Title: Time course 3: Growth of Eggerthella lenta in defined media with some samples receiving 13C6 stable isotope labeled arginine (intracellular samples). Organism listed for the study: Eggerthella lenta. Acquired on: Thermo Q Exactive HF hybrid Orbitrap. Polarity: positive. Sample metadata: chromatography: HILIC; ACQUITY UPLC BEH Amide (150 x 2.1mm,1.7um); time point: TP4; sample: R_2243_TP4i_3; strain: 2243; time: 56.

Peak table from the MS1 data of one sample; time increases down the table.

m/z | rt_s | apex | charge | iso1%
118.088 | 594 | 4.2e4 | - | -
214.150 | 595 | 2.7e5 | - | -
196.179 | 595 | 1.8e5 | - | -
214.060 | 595 | 1.3e5 | - | -
214.050 | 595 | 1.1e5 | - | -
157.061 | 595 | 8.5e4 | - | -
265.009 | 595 | 7.0e4 | - | -
198.196 | 595 | 6.5e4 | - | -
215.077 | 595 | 5.7e4 | - | -
214.056 | 595 | 9.3e4 | - | -
204.086 | 596 | 1.9e5 | - | -
214.119 | 596 | 1.1e5 | - | -
159.121 | 596 | 5.0e4 | - | -
186.076 | 596 | 4.7e4 | - | -
138.055 | 596 | 4.2e4 | - | -
119.086 | 597 | 6.8e4 | - | -
137.983 | 597 | 5.8e4 | - | -
220.170 | 597 | 5.1e4 | - | -
120.104 | 598 | 3.3e5 | - | -
70.065 | 598 | 2.6e5 | - | -
105.045 | 598 | 2.3e5 | - | -
196.180 | 598 | 2.0e5 | - | -
103.956 | 598 | 1.5e5 | - | -
234.948 | 598 | 7.8e4 | - | -
156.102 | 598 | 4.6e4 | - | -
142.939 | 599 | 9.1e4 | - | -
200.074 | 599 | 5.8e4 | - | -
213.970 | 599 | 4.7e4 | - | -
61.040 | 599 | 1.8e5 | - | -
121.966 | 599 | 9.2e4 | - | -
214.054 | 599 | 8.8e4 | - | -
98.071 | 599 | 7.2e4 | - | -
195.123 | 599 | 5.2e4 | - | -
213.868 | 599 | 4.7e4 | - | -
214.047 | 599 | 4.6e4 | - | -
214.071 | 600 | 3.5e5 | - | -
70.065 | 600 | 2.8e5 | - | -
215.105 | 600 | 1.2e5 | - | -
181.988 | 600 | 4.9e4 | - | -
214.146 | 601 | 3.5e5 | - | -
123.964 | 601 | 4.5e4 | - | -
105.954 | 601 | 5.6e4 | - | -
214.036 | 602 | 1.8e5 | - | -
60.045 | 603 | 4.3e5 | - | -
214.057 | 603 | 7.1e4 | - | -
78.042 | 603 | 6.0e4 | - | -
90.055 | 605 | 5.7e5 | 1 | 4
86.060 | 605 | 1.9e5 | - | -
74.060 | 605 | 1.8e5 | - | -
214.978 | 605 | 9.2e4 | - | -
106.050 | 605 | 5.0e4 | - | -
313.016 | 605 | 1.9e5 | - | -
97.969 | 605 | 1.8e5 | - | -
494.812 | 605 | 8.8e4 | - | -
119.086 | 605 | 5.6e4 | - | -
70.065 | 606 | 2.6e5 | - | -
196.153 | 606 | 8.1e4 | - | -
158.024 | 607 | 1.5e5 | - | -
216.081 | 607 | 1.3e5 | - | -
370.840 | 607 | 5.2e4 | - | -
197.168 | 607 | 7.7e4 | - | -
348.858 | 607 | 6.6e4 | - | -
584.859 | 607 | 4.2e4 | - | -
128.019 | 608 | 8.4e4 | - | -
159.027 | 608 | 4.7e4 | - | -
196.150 | 609 | 4.7e4 | - | -
60.045 | 610 | 5.1e5 | - | -
114.091 | 610 | 3.9e5 | - | -
198.177 | 610 | 2.6e5 | - | -
105.045 | 610 | 2.2e5 | - | -
151.035 | 610 | 1.7e5 | - | -
142.948 | 610 | 1.4e5 | - | -
291.907 | 610 | 1.2e5 | - | -
84.960 | 610 | 8.9e4 | - | -
214.051 | 610 | 8.4e4 | - | -
606.872 | 610 | 4.5e4 | - | -
228.232 | 610 | 4.4e4 | - | -
213.207 | 611 | 9.6e4 | - | -
196.218 | 611 | 6.6e4 | - | -
78.042 | 611 | 5.7e4 | - | -
106.050 | 611 | 4.5e4 | - | -
214.060 | 611 | 1.3e5 | - | -
303.884 | 612 | 4.5e4 | - | -
119.086 | 612 | 8.0e4 | - | -
214.032 | 613 | 4.0e5 | - | -
70.065 | 613 | 2.5e5 | - | -
110.009 | 613 | 1.6e5 | - | -
494.813 | 613 | 1.2e5 | - | -
217.098 | 613 | 8.7e4 | - | -
196.119 | 613 | 7.7e4 | - | -
97.969 | 614 | 1.8e5 | - | -
216.081 | 614 | 1.3e5 | - | -
215.077 | 614 | 5.6e4 | - | -
272.863 | 614 | 4.6e4 | - | -
157.019 | 614 | 4.4e4 | - | -
214.070 | 614 | 4.1e5 | - | -
160.031 | 614 | 4.2e4 | - | -
197.168 | 615 | 9.1e4 | - | -
106.050 | 615 | 4.2e4 | - | -
159.027 | 616 | 6.1e4 | - | -
